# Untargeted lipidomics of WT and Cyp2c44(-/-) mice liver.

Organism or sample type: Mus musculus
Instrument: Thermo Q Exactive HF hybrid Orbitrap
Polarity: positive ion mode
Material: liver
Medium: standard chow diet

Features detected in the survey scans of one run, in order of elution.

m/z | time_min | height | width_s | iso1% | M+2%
463.282 | 6.98 | 9.0e6 | 3 | 27 | -
810.528 | 6.99 | 1.1e7 | 3 | 48 | -
860.543 | 6.99 | 8.9e6 | 5 | 49 | -
447.381 | 6.99 | 6.4e6 | 6 | 31 | -
591.462 | 6.99 | 6.4e6 | 4 | 38 | -
407.315 | 6.99 | 5.2e6 | 6 | 32 | -
868.534 | 6.99 | 5.0e6 | 5 | 52 | -
500.431 | 6.99 | 3.9e6 | 6 | 31 | -
440.319 | 6.99 | 3.7e6 | 5 | 36 | -
531.383 | 6.99 | 3.1e6 | 3 | - | -
487.412 | 6.99 | 3.0e6 | 4 | - | -
613.446 | 6.99 | 2.1e6 | 4 | - | -
354.336 | 6.99 | 1.7e6 | 3 | - | -
467.446 | 6.99 | 1.4e6 | 11 | - | -
636.423 | 6.99 | 1.3e6 | 3 | - | -
900.523 | 6.99 | 1.3e6 | 7 | - | -
659.416 | 6.99 | 1.2e6 | 12 | - | -
414.394 | 6.99 | 1.0e6 | 4 | - | -
666.471 | 7.00 | 9.4e6 | 3 | 35 | -
425.399 | 7.00 | 8.2e6 | 9 | 33 | -
828.504 | 7.00 | 5.9e6 | 5 | 45 | -
862.558 | 7.00 | 3.9e6 | 9 | 49 | -
484.363 | 7.00 | 3.6e6 | 6 | - | -
415.342 | 7.00 | 3.4e6 | 4 | - | -
341.305 | 7.00 | 3.1e6 | 6 | - | -
844.549 | 7.00 | 2.8e6 | 6 | 57 | -
458.347 | 7.00 | 2.7e6 | 6 | - | -
339.288 | 7.00 | 2.6e6 | 5 | - | -
407.388 | 7.00 | 2.5e6 | 11 | - | -
924.597 | 7.00 | 2.5e6 | 6 | 51 | -
433.352 | 7.00 | 2.4e6 | 3 | - | -
516.461 | 7.00 | 2.4e6 | 10 | - | -
500.467 | 7.00 | 2.1e6 | 18 | 39 | -
474.344 | 7.00 | 2.0e6 | 5 | - | -
557.399 | 7.00 | 2.0e6 | 3 | - | -
358.332 | 7.00 | 1.7e6 | 4 | - | -
519.439 | 7.00 | 1.4e6 | 9 | - | -
413.266 | 7.00 | 1.3e6 | 3 | - | -
680.477 | 7.00 | 1.2e6 | 15 | - | -
561.450 | 7.00 | 1.2e6 | 9 | - | -
771.539 | 7.00 | 1.1e6 | 3 | - | -
579.381 | 7.00 | 1.1e6 | 3 | - | -
740.490 | 7.00 | 1.1e6 | 6 | - | -
465.319 | 7.00 | 1.1e6 | 3 | - | -
414.320 | 7.00 | 1.0e6 | 5 | - | -
452.350 | 7.02 | 4.0e6 | 4 | - | -
686.441 | 7.02 | 3.8e6 | 4 | - | -
556.494 | 7.02 | 3.5e6 | 11 | 40 | -
930.571 | 7.02 | 3.1e6 | 7 | 54 | -
497.456 | 7.02 | 2.4e6 | 5 | - | -
423.309 | 7.02 | 2.3e6 | 7 | - | -
854.519 | 7.02 | 2.2e6 | 5 | - | -
536.371 | 7.02 | 2.1e6 | 5 | - | -
517.422 | 7.02 | 2.1e6 | 8 | - | -
890.585 | 7.02 | 1.8e6 | 7 | 62 | -
650.441 | 7.02 | 1.8e6 | 7 | - | -
886.552 | 7.02 | 1.7e6 | 7 | 55 | -
479.445 | 7.02 | 1.5e6 | 12 | - | -
514.483 | 7.02 | 1.4e6 | 4 | - | -
756.482 | 7.02 | 1.4e6 | 7 | - | -
764.508 | 7.02 | 1.3e6 | 4 | - | -
894.549 | 7.02 | 1.2e6 | 8 | - | -
864.576 | 7.03 | 8.4e6 | 9 | 46 | -
440.336 | 7.03 | 8.3e6 | 4 | 27 | -
872.566 | 7.03 | 7.4e6 | 8 | 44 | -
468.367 | 7.03 | 4.7e6 | 5 | 29 | -
502.410 | 7.03 | 3.8e6 | 6 | 42 | -
823.532 | 7.03 | 3.0e6 | 8 | - | -
493.424 | 7.03 | 2.1e6 | 8 | - | -
417.335 | 7.03 | 1.8e6 | 5 | - | -
500.395 | 7.03 | 1.6e6 | 10 | - | -
451.451 | 7.03 | 1.2e6 | 3 | - | -
445.292 | 7.03 | 1.2e6 | 4 | - | -
543.383 | 7.03 | 1.2e6 | 3 | - | -
608.428 | 7.03 | 1.1e6 | 3 | - | -
600.400 | 7.04 | 9.5e6 | 4 | 34 | -
512.467 | 7.04 | 8.6e6 | 7 | 35 | -
495.440 | 7.04 | 7.2e6 | 5 | 34 | -
706.501 | 7.04 | 4.2e6 | 4 | 49 | -
418.353 | 7.04 | 3.5e6 | 4 | - | -
376.320 | 7.04 | 3.1e6 | 4 | - | -
512.394 | 7.04 | 2.8e6 | 4 | - | -
639.467 | 7.04 | 2.6e6 | 12 | - | -
542.478 | 7.04 | 2.4e6 | 12 | 36 | -
457.329 | 7.04 | 2.4e6 | 5 | - | -
383.315 | 7.04 | 2.1e6 | 6 | - | -
537.487 | 7.04 | 1.8e6 | 7 | - | -
435.346 | 7.04 | 1.8e6 | 7 | - | -
553.482 | 7.04 | 1.4e6 | 4 | - | -
470.420 | 7.05 | 1.0e7 | 4 | 32 | -
391.770 | 7.05 | 6.2e6 | 7 | 39 | -
906.573 | 7.05 | 6.2e6 | 10 | 44 | 28
828.541 | 7.05 | 6.1e6 | 6 | 65 | -
864.526 | 7.05 | 5.9e6 | 6 | 43 | 18
754.504 | 7.05 | 5.5e6 | 4 | 47 | -
780.520 | 7.05 | 5.2e6 | 8 | 45 | -
404.336 | 7.05 | 4.0e6 | 4 | - | -
524.406 | 7.05 | 3.8e6 | 4 | - | -
856.534 | 7.05 | 3.7e6 | 4 | 58 | -
528.425 | 7.05 | 3.7e6 | 7 | 44 | -
284.295 | 7.05 | 3.4e6 | 4 | - | -
624.484 | 7.05 | 3.1e6 | 13 | 43 | -
555.637 | 7.05 | 3.0e6 | 4 | - | -
840.539 | 7.05 | 2.8e6 | 4 | 61 | -
425.801 | 7.05 | 2.2e6 | 7 | 46 | -
714.532 | 7.05 | 2.2e6 | 8 | - | -
409.293 | 7.05 | 2.1e6 | 4 | - | -
778.503 | 7.05 | 1.9e6 | 9 | 65 | -
365.303 | 7.05 | 1.6e6 | 4 | - | -
416.777 | 7.05 | 1.4e6 | 5 | - | -
621.434 | 7.05 | 1.3e6 | 10 | - | -
532.335 | 7.05 | 1.3e6 | 5 | - | -
450.394 | 7.05 | 1.1e6 | 4 | - | -
758.500 | 7.05 | 1.1e6 | 6 | - | -
858.587 | 7.07 | 9.9e6 | 5 | 53 | -
772.551 | 7.07 | 7.7e6 | 6 | 57 | -
774.528 | 7.07 | 6.6e6 | 9 | 42 | -
822.529 | 7.07 | 5.4e6 | 8 | - | -
654.459 | 7.07 | 5.2e6 | 11 | 41 | -
888.524 | 7.07 | 2.7e6 | 7 | 55 | -
836.499 | 7.07 | 1.9e6 | 4 | - | -
399.786 | 7.07 | 1.9e6 | 4 | - | -
440.373 | 7.07 | 1.8e6 | 3 | - | -
758.573 | 7.07 | 1.7e6 | 12 | 59 | -
383.330 | 7.07 | 1.4e6 | 3 | - | -
582.474 | 7.07 | 1.2e6 | 7 | - | -
839.528 | 7.07 | 1.2e6 | 6 | - | -
594.435 | 7.07 | 1.2e6 | 5 | - | -
457.352 | 7.07 | 1.1e6 | 7 | - | -
482.324 | 7.08 | 6.0e6 | 7 | 23 | -
748.512 | 7.08 | 5.6e6 | 5 | 45 | -
804.509 | 7.08 | 5.0e6 | 4 | 50 | -
772.514 | 7.08 | 4.6e6 | 6 | 55 | -
794.498 | 7.08 | 4.5e6 | 7 | 51 | -
490.402 | 7.08 | 3.3e6 | 4 | 50 | -
812.509 | 7.08 | 3.2e6 | 8 | 56 | -
820.511 | 7.08 | 2.2e6 | 5 | 43 | -
437.399 | 7.08 | 2.0e6 | 5 | - | -
594.375 | 7.08 | 1.8e6 | 3 | - | -
876.536 | 7.08 | 1.8e6 | 7 | - | -
643.420 | 7.08 | 1.5e6 | 19 | - | -
834.527 | 7.08 | 1.4e6 | 8 | - | -
301.216 | 7.08 | 1.4e6 | 5 | - | -
427.342 | 7.08 | 1.4e6 | 6 | - | -
509.456 | 7.08 | 1.4e6 | 15 | - | -
544.495 | 7.08 | 1.3e6 | 7 | - | -
629.442 | 7.08 | 1.2e6 | 10 | - | -
237.083 | 7.08 | 1.2e6 | 11 | - | -
530.442 | 7.08 | 1.2e6 | 10 | - | -
878.542 | 7.09 | 1.0e7 | 11 | 50 | -
798.528 | 7.09 | 9.6e6 | 4 | 47 | 19
836.544 | 7.09 | 8.6e6 | 9 | 50 | -
351.289 | 7.09 | 8.5e6 | 4 | - | -
898.582 | 7.09 | 7.6e6 | 6 | 50 | 21
880.575 | 7.09 | 4.8e6 | 6 | 57 | -
882.588 | 7.09 | 4.8e6 | 10 | 53 | -
300.290 | 7.09 | 4.8e6 | 6 | - | -
573.452 | 7.09 | 4.2e6 | 6 | 42 | -
746.495 | 7.09 | 3.5e6 | 3 | - | -
896.566 | 7.09 | 3.3e6 | 7 | 52 | -
830.518 | 7.09 | 3.2e6 | 5 | 52 | -
621.311 | 7.09 | 3.1e6 | 3 | - | -
496.339 | 7.09 | 3.0e6 | 9 | 29 | -
589.446 | 7.09 | 2.7e6 | 13 | - | -
620.454 | 7.09 | 2.5e6 | 6 | - | -
806.533 | 7.09 | 2.3e6 | 4 | - | -
412.794 | 7.09 | 2.2e6 | 4 | - | -
608.488 | 7.09 | 2.1e6 | 13 | - | -
311.314 | 7.09 | 2.0e6 | 4 | - | -
884.604 | 7.09 | 2.0e6 | 9 | - | -
285.221 | 7.09 | 1.8e6 | 10 | - | -
688.460 | 7.09 | 1.7e6 | 9 | - | -
530.477 | 7.09 | 1.6e6 | 9 | - | -
770.500 | 7.09 | 1.6e6 | 5 | - | -
802.500 | 7.09 | 1.5e6 | 5 | - | -
962.561 | 7.09 | 1.5e6 | 7 | - | -
463.379 | 7.09 | 1.4e6 | 5 | - | -
631.420 | 7.09 | 1.3e6 | 3 | - | -
642.531 | 7.09 | 1.3e6 | 13 | - | -
468.440 | 7.09 | 1.3e6 | 7 | - | -
383.352 | 7.09 | 1.1e6 | 4 | - | -
429.297 | 7.10 | 1.0e7 | 3 | - | -
381.298 | 7.10 | 9.3e6 | 4 | - | -
820.550 | 7.10 | 8.8e6 | 7 | 55 | -
404.778 | 7.10 | 7.7e6 | 3 | 49 | -
822.565 | 7.10 | 7.5e6 | 9 | 57 | -
852.541 | 7.10 | 7.0e6 | 6 | 55 | -
413.326 | 7.10 | 7.0e6 | 5 | 23 | -
466.335 | 7.10 | 4.6e6 | 4 | - | -
435.308 | 7.10 | 4.3e6 | 9 | 24 | -
480.314 | 7.10 | 4.0e6 | 3 | - | -
866.591 | 7.10 | 3.3e6 | 8 | 41 | -
818.589 | 7.10 | 3.1e6 | 10 | 44 | -
526.483 | 7.10 | 3.1e6 | 22 | 38 | -
784.546 | 7.10 | 2.9e6 | 13 | - | -
566.514 | 7.10 | 2.8e6 | 8 | - | -
467.336 | 7.10 | 2.3e6 | 5 | - | -
804.577 | 7.10 | 2.1e6 | 7 | 56 | -
626.537 | 7.10 | 2.0e6 | 19 | - | -
562.432 | 7.10 | 1.5e6 | 3 | - | -
484.435 | 7.10 | 1.5e6 | 12 | - | -
532.385 | 7.10 | 1.4e6 | 4 | - | -
826.558 | 7.10 | 1.3e6 | 13 | - | -
397.331 | 7.10 | 1.2e6 | 5 | - | -
652.444 | 7.10 | 1.2e6 | 11 | - | -
452.249 | 7.10 | 1.2e6 | 12 | - | -
656.546 | 7.10 | 1.2e6 | 14 | - | -
538.386 | 7.10 | 1.1e6 | 8 | - | -
645.472 | 7.10 | 1.1e6 | 8 | - | -
586.505 | 7.10 | 1.1e6 | 6 | - | -
413.266 | 7.12 | 4.8e6 | 3 | - | -
400.342 | 7.12 | 4.3e6 | 4 | - | -
797.554 | 7.12 | 4.2e6 | 13 | - | -
474.378 | 7.12 | 4.1e6 | 14 | 37 | -
756.520 | 7.12 | 3.8e6 | 9 | 45 | -
640.516 | 7.12 | 3.8e6 | 5 | 32 | -
614.536 | 7.12 | 2.9e6 | 10 | 41 | -
555.441 | 7.12 | 2.8e6 | 10 | - | -
636.449 | 7.12 | 2.5e6 | 11 | 36 | -
622.505 | 7.12 | 2.5e6 | 6 | 34 | -
584.525 | 7.12 | 2.3e6 | 10 | - | -
521.456 | 7.12 | 2.1e6 | 10 | - | -
612.521 | 7.12 | 2.1e6 | 12 | - | -
605.441 | 7.12 | 2.0e6 | 11 | - | -
582.509 | 7.12 | 1.9e6 | 12 | - | -
654.567 | 7.12 | 1.7e6 | 18 | - | -
670.562 | 7.12 | 1.7e6 | 13 | - | -
486.379 | 7.12 | 1.7e6 | 4 | - | -
455.373 | 7.12 | 1.6e6 | 16 | - | -
670.453 | 7.12 | 1.6e6 | 12 | - | -
686.557 | 7.12 | 1.6e6 | 7 | - | -
380.228 | 7.12 | 1.5e6 | 28 | - | -
568.494 | 7.12 | 1.5e6 | 10 | - | -
428.409 | 7.12 | 1.4e6 | 4 | - | -
712.609 | 7.12 | 1.4e6 | 10 | - | -
538.484 | 7.12 | 1.4e6 | 10 | - | -
628.550 | 7.12 | 1.3e6 | 13 | - | -
684.542 | 7.12 | 1.3e6 | 9 | - | -
672.468 | 7.12 | 1.3e6 | 3 | - | -
656.510 | 7.12 | 1.3e6 | 13 | - | -
654.531 | 7.12 | 1.3e6 | 12 | - | -
600.519 | 7.12 | 1.3e6 | 13 | - | -
636.557 | 7.12 | 1.2e6 | 41 | - | -
448.254 | 7.12 | 1.1e6 | 15 | - | -
642.460 | 7.12 | 1.1e6 | 4 | - | -
453.319 | 7.12 | 1.1e6 | 6 | - | -
696.579 | 7.12 | 1.0e6 | 7 | - | -
539.446 | 7.13 | 5.9e6 | 4 | 33 | -
758.534 | 7.13 | 4.6e6 | 4 | 44 | -
456.441 | 7.13 | 4.5e6 | 3 | - | -
596.525 | 7.13 | 4.0e6 | 10 | 37 | -
369.352 | 7.13 | 3.8e6 | 3 | - | -
392.228 | 7.13 | 2.8e6 | 14 | - | -
439.414 | 7.13 | 2.7e6 | 3 | - | -
770.535 | 7.13 | 2.6e6 | 14 | 41 | -
523.472 | 7.13 | 2.3e6 | 11 | - | -
604.434 | 7.13 | 2.2e6 | 3 | - | -
462.380 | 7.13 | 2.1e6 | 5 | - | -
348.202 | 7.13 | 2.1e6 | 16 | - | -
680.511 | 7.13 | 1.9e6 | 3 | - | -
376.233 | 7.13 | 1.8e6 | 42 | - | -
640.552 | 7.13 | 1.7e6 | 10 | - | -
642.494 | 7.13 | 1.7e6 | 3 | - | -
408.223 | 7.13 | 1.6e6 | 13 | - | -
461.396 | 7.13 | 1.3e6 | 6 | - | -
450.270 | 7.13 | 1.3e6 | 8 | - | -
279.159 | 7.13 | 1.3e6 | 4 | - | -
670.490 | 7.13 | 1.3e6 | 15 | - | -
390.212 | 7.13 | 1.1e6 | 13 | - | -
364.197 | 7.13 | 1.1e6 | 13 | - | -
460.363 | 7.13 | 1.1e6 | 4 | - | -
492.280 | 7.13 | 1.1e6 | 13 | - | -
439.342 | 7.14 | 2.3e6 | 7 | - | -
420.259 | 7.14 | 1.3e6 | 28 | - | -
406.244 | 7.14 | 1.2e6 | 14 | - | -
374.305 | 7.16 | 4.9e6 | 5 | - | -
474.343 | 7.16 | 2.3e6 | 4 | - | -
290.160 | 7.16 | 2.3e6 | 80 | - | -
336.202 | 7.16 | 2.3e6 | 40 | - | -
668.511 | 7.16 | 2.0e6 | 4 | - | -
536.371 | 7.16 | 1.9e6 | 4 | - | -
450.357 | 7.16 | 1.4e6 | 4 | - | -
496.472 | 7.16 | 1.3e6 | 15 | - | -
398.342 | 7.17 | 4.3e6 | 4 | - | -
648.485 | 7.17 | 4.2e6 | 4 | 39 | -
794.536 | 7.17 | 2.6e6 | 5 | 47 | -
626.464 | 7.17 | 2.5e6 | 12 | - | -
262.165 | 7.17 | 1.2e6 | 53 | - | -
479.334 | 7.19 | 2.7e6 | 5 | - | -
353.157 | 7.19 | 2.4e6 | 5 | - | -
397.184 | 7.19 | 2.2e6 | 5 | - | -
341.157 | 7.19 | 1.8e6 | 11 | - | -
295.115 | 7.19 | 1.6e6 | 6 | - | -
411.199 | 7.19 | 1.5e6 | 12 | - | -
455.225 | 7.19 | 1.4e6 | 12 | - | -
399.199 | 7.19 | 1.3e6 | 10 | - | -
355.173 | 7.19 | 1.3e6 | 6 | - | -
653.441 | 7.19 | 1.2e6 | 4 | - | -
385.183 | 7.19 | 1.2e6 | 8 | - | -
309.131 | 7.19 | 1.2e6 | 4 | - | -
339.142 | 7.19 | 1.2e6 | 7 | - | -
413.178 | 7.19 | 1.2e6 | 11 | - | -
629.441 | 7.19 | 1.1e6 | 6 | - | -
661.431 | 7.19 | 1.1e6 | 5 | - | -
367.173 | 7.19 | 1.0e6 | 4 | - | -
739.608 | 7.20 | 1.1e7 | 3 | 49 | 13
702.215 | 7.20 | 8.6e6 | 4 | 66 | 49
368.425 | 7.20 | 7.1e6 | 6 | 27 | -
397.271 | 7.20 | 5.8e6 | 3 | 24 | -
371.316 | 7.20 | 3.6e6 | 5 | - | -
570.510 | 7.20 | 2.5e6 | 11 | 35 | -
575.465 | 7.20 | 2.2e6 | 6 | 35 | -
388.342 | 7.20 | 2.1e6 | 5 | - | -
367.336 | 7.20 | 2.0e6 | 5 | - | -
461.324 | 7.20 | 2.0e6 | 5 | - | -
627.425 | 7.20 | 2.0e6 | 6 | 36 | -
437.324 | 7.20 | 1.7e6 | 8 | - | -
531.438 | 7.20 | 1.5e6 | 4 | - | -
561.450 | 7.20 | 1.5e6 | 5 | - | -
508.413 | 7.20 | 1.5e6 | 3 | - | -
359.316 | 7.22 | 6.3e6 | 3 | 23 | -
545.454 | 7.22 | 4.4e6 | 5 | 36 | -
755.562 | 7.22 | 4.1e6 | 3 | - | -
942.644 | 7.22 | 1.8e6 | 4 | 59 | -
372.293 | 7.22 | 1.7e6 | 3 | - | -
756.560 | 7.23 | 4.4e6 | 3 | 41 | -
401.341 | 7.23 | 3.3e6 | 4 | - | -
478.178 | 7.23 | 3.0e6 | 4 | 39 | -
682.527 | 7.23 | 1.4e6 | 11 | 48 | -
627.465 | 7.23 | 1.3e6 | 15 | - | -
667.535 | 7.23 | 1.1e6 | 13 | - | -
479.373 | 7.24 | 4.7e6 | 4 | 30 | -
420.308 | 7.24 | 3.7e6 | 4 | - | -
566.419 | 7.24 | 2.3e6 | 4 | - | -
814.524 | 7.24 | 1.1e6 | 8 | 57 | -
564.463 | 7.26 | 6.9e6 | 4 | 37 | -
415.355 | 7.26 | 5.6e6 | 5 | 24 | -
431.313 | 7.26 | 5.4e6 | 4 | 30 | -
547.435 | 7.26 | 5.4e6 | 4 | 38 | 9
592.494 | 7.26 | 1.8e6 | 5 | - | -
427.282 | 7.26 | 1.3e6 | 5 | - | -
363.302 | 7.27 | 5.7e6 | 7 | 22 | -
477.466 | 7.27 | 3.3e6 | 5 | 38 | -
495.477 | 7.27 | 2.9e6 | 4 | - | -
380.329 | 7.27 | 2.6e6 | 7 | 26 | -
610.541 | 7.27 | 2.6e6 | 23 | 41 | -
384.395 | 7.27 | 1.9e6 | 9 | 26 | -
424.342 | 7.27 | 1.5e6 | 4 | - | -
432.384 | 7.27 | 1.4e6 | 4 | - | -
536.407 | 7.27 | 1.1e6 | 4 | - | -
538.144 | 7.29 | 4.3e6 | 9 | 49 | 31
526.410 | 7.29 | 3.7e6 | 4 | - | -
440.446 | 7.29 | 3.6e6 | 5 | 26 | -
423.419 | 7.29 | 1.3e6 | 4 | - | -
452.373 | 7.29 | 1.0e6 | 5 | - | -
396.311 | 7.31 | 3.4e6 | 4 | - | -
844.548 | 7.31 | 2.9e6 | 7 | 54 | -
654.531 | 7.31 | 1.9e6 | 8 | 40 | -
842.531 | 7.31 | 1.1e6 | 4 | - | -
942.546 | 7.32 | 4.1e6 | 5 | 51 | -
900.596 | 7.32 | 4.0e6 | 5 | 47 | -
834.530 | 7.32 | 3.8e6 | 6 | 45 | -
864.576 | 7.32 | 2.8e6 | 9 | 58 | -
925.522 | 7.32 | 2.7e6 | 6 | 50 | -
522.487 | 7.32 | 2.2e6 | 5 | - | -
626.573 | 7.32 | 1.9e6 | 6 | 43 | -
850.526 | 7.32 | 1.6e6 | 5 | 61 | -
260.149 | 7.32 | 1.1e6 | 47 | - | -
510.487 | 7.34 | 6.9e6 | 7 | 35 | -
605.478 | 7.34 | 6.6e6 | 4 | - | -
812.544 | 7.34 | 3.7e6 | 5 | 45 | -
926.611 | 7.34 | 2.6e6 | 4 | 52 | -
444.368 | 7.34 | 1.7e6 | 5 | 33 | -
410.410 | 7.34 | 1.1e6 | 10 | - | -
552.534 | 7.34 | 1.1e6 | 12 | 38 | -
463.378 | 7.35 | 5.0e6 | 4 | 29 | -
564.439 | 7.35 | 3.5e6 | 4 | 36 | 14
566.419 | 7.35 | 3.3e6 | 4 | 36 | 14
788.546 | 7.35 | 3.2e6 | 5 | 46 | -
898.582 | 7.35 | 2.1e6 | 6 | - | -
426.430 | 7.35 | 1.3e6 | 10 | - | -
506.339 | 7.37 | 8.7e6 | 3 | 30 | -
489.312 | 7.37 | 6.0e6 | 3 | 32 | -
866.592 | 7.37 | 4.1e6 | 12 | 47 | -
782.534 | 7.37 | 4.0e6 | 10 | - | -
584.452 | 7.37 | 3.2e6 | 6 | 37 | -
666.531 | 7.37 | 2.4e6 | 16 | - | -
645.435 | 7.37 | 2.3e6 | 8 | 39 | -
804.555 | 7.37 | 2.2e6 | 4 | 51 | -
688.464 | 7.37 | 1.6e6 | 5 | 36 | -
572.453 | 7.37 | 1.2e6 | 5 | - | -
560.405 | 7.37 | 1.1e6 | 3 | - | -
848.581 | 7.38 | 7.7e6 | 14 | - | -
567.380 | 7.38 | 4.5e6 | 4 | 33 | -
796.513 | 7.38 | 4.0e6 | 6 | 51 | -
834.586 | 7.38 | 3.6e6 | 8 | 46 | -
589.446 | 7.38 | 3.5e6 | 9 | 50 | -
593.396 | 7.38 | 2.5e6 | 3 | - | -
756.557 | 7.38 | 1.9e6 | 4 | 56 | 26
780.556 | 7.38 | 1.5e6 | 6 | - | -
